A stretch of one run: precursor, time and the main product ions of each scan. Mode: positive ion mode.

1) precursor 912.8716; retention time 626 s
[227.011,10]
[270.309,15]
[427.394,7]
[441.408,8]
[492.522,31]
[492.675,8]
[493.538,11]
[494.692,100]
[495.695,37]
[909.883,11]

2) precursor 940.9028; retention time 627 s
[227.068,13]
[337.099,4]
[431.133,5]
[478.083,4]
[521.872,7]
[522.865,100]
[523.869,45]
[524.866,7]
[567.197,6]
[771.255,6]

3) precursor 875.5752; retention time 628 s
[201.052,6]
[227.069,5]
[253.006,7]
[266.103,8]
[441.527,6]
[457.506,100]
[458.508,30]
[459.511,12]
[460.515,7]
[609.175,5]

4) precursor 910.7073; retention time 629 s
[159.044,6]
[227.069,11]
[441.522,13]
[442.527,10]
[492.653,100]
[493.657,36]
[494.666,6]
[494.820,67]
[495.820,24]
[496.827,10]

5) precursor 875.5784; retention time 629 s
[241.014,3]
[363.106,6]
[431.233,3]
[441.520,4]
[442.529,4]
[453.542,3]
[457.071,4]
[457.505,100]
[458.510,27]
[459.508,12]

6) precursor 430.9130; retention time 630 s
[91.023,4]
[159.007,4]
[159.045,10]
[172.846,5]
[227.067,100]
[227.143,4]
[229.075,7]
[253.001,6]
[363.111,4]
[428.505,14]

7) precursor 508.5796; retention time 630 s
[213.156,2]
[289.075,3]
[307.065,2]
[315.157,3]
[315.322,5]
[441.523,100]
[442.525,24]
[443.538,4]
[452.035,3]
[506.712,3]

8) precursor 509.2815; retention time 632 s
[124.119,3]
[315.238,3]
[371.264,3]
[420.135,2]
[441.410,100]
[442.414,39]
[443.415,9]
[444.339,2]
[445.423,2]
[507.538,3]

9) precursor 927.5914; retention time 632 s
[227.008,6]
[441.411,100]
[442.415,37]
[443.422,19]
[508.712,20]
[509.416,20]
[509.715,12]
[510.413,9]
[510.717,5]
[522.733,6]

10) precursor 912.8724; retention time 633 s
[227.009,12]
[270.310,7]
[363.018,10]
[491.413,6]
[492.530,26]
[493.529,16]
[493.679,7]
[494.692,100]
[495.699,32]
[499.032,9]

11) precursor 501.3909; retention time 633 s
[159.005,30]
[184.935,18]
[227.010,100]
[295.016,17]
[320.945,11]
[363.018,12]
[441.408,12]
[442.411,16]
[456.455,10]
[499.486,16]

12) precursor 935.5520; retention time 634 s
[158.969,10]
[226.950,20]
[441.299,24]
[490.828,9]
[522.597,100]
[523.609,18]
[552.277,9]
[639.266,11]
[702.862,12]
[935.565,16]

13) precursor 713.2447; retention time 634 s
[158.963,15]
[226.952,100]
[293.142,10]
[294.938,49]
[297.239,11]
[306.893,8]
[441.300,15]
[577.372,10]
[629.388,8]
[711.145,7]

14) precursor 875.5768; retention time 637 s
[441.299,22]
[442.313,4]
[453.297,6]
[454.302,9]
[455.313,12]
[456.313,8]
[457.271,100]
[458.273,34]
[459.275,17]
[460.281,6]

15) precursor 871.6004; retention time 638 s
[430.912,5]
[441.298,39]
[442.301,13]
[453.296,25]
[454.299,12]
[455.310,21]
[456.315,7]
[457.272,100]
[458.276,14]
[869.542,5]

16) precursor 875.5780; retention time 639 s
[441.296,37]
[442.300,14]
[453.299,6]
[454.301,7]
[455.312,34]
[456.318,9]
[457.273,100]
[458.276,43]
[459.276,18]
[461.273,6]

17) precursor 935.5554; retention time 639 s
[226.952,27]
[430.913,11]
[441.297,24]
[504.255,13]
[518.415,14]
[522.598,100]
[523.602,18]
[607.247,12]
[638.285,10]
[935.543,16]

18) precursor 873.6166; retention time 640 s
[226.953,10]
[315.163,11]
[441.300,75]
[442.301,32]
[453.300,25]
[454.301,8]
[455.314,58]
[456.315,14]
[457.272,100]
[458.276,21]

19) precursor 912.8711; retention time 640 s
[226.950,6]
[357.867,7]
[430.907,13]
[441.299,6]
[491.436,9]
[492.401,12]
[494.568,100]
[495.572,30]
[496.573,10]
[498.898,6]

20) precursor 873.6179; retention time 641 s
[226.950,6]
[441.298,100]
[442.300,21]
[453.299,17]
[455.313,96]
[456.316,22]
[457.272,89]
[458.276,25]
[459.274,7]
[873.619,6]

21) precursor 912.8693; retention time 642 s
[226.950,31]
[362.925,12]
[430.913,18]
[491.443,13]
[492.546,9]
[493.403,10]
[494.566,100]
[495.571,27]
[498.899,11]
[703.323,10]

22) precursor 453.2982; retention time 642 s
[173.014,31]
[178.992,44]
[226.952,35]
[316.181,33]
[357.152,35]
[358.002,31]
[382.733,40]
[403.675,31]
[404.823,44]
[453.298,100]

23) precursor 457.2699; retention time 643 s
[144.980,2]
[275.831,2]
[315.160,3]
[320.864,7]
[321.861,3]
[375.212,2]
[441.009,2]
[455.202,4]
[455.313,100]
[457.271,22]

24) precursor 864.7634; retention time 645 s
[184.884,2]
[226.948,3]
[315.153,3]
[430.915,2]
[441.297,72]
[441.380,2]
[442.300,100]
[443.302,34]
[444.310,5]
[445.308,2]

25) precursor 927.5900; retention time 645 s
[226.953,20]
[441.297,100]
[442.299,19]
[487.175,7]
[490.515,9]
[494.561,22]
[508.582,43]
[509.286,16]
[509.590,17]
[510.389,7]

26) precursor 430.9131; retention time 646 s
[127.148,7]
[149.025,34]
[158.965,20]
[226.952,100]
[252.878,7]
[318.866,9]
[362.928,6]
[393.298,7]
[428.307,6]
[429.333,7]

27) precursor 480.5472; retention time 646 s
[234.830,2]
[256.302,5]
[263.932,2]
[287.313,3]
[292.770,2]
[419.253,2]
[441.299,100]
[442.302,26]
[443.310,3]
[480.550,29]

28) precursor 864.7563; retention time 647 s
[315.159,5]
[362.926,5]
[388.854,6]
[430.913,5]
[438.494,4]
[441.300,92]
[442.302,100]
[443.306,42]
[444.313,6]
[524.823,4]

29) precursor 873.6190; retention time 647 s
[315.156,2]
[438.502,3]
[441.299,100]
[442.301,32]
[443.304,4]
[455.315,99]
[456.317,32]
[457.272,6]
[457.321,4]
[873.619,2]

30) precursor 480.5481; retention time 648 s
[168.045,4]
[316.163,5]
[349.427,5]
[433.350,4]
[441.297,100]
[442.302,42]
[442.407,5]
[443.301,11]
[478.315,5]
[480.548,51]

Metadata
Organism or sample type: Cyanobacteria
Mass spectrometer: maXis
Preparation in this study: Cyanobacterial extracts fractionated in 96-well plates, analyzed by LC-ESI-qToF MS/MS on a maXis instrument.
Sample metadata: method: LC-ESI-qToF MS/MS, maXis
Dataset: Cyanobacteria
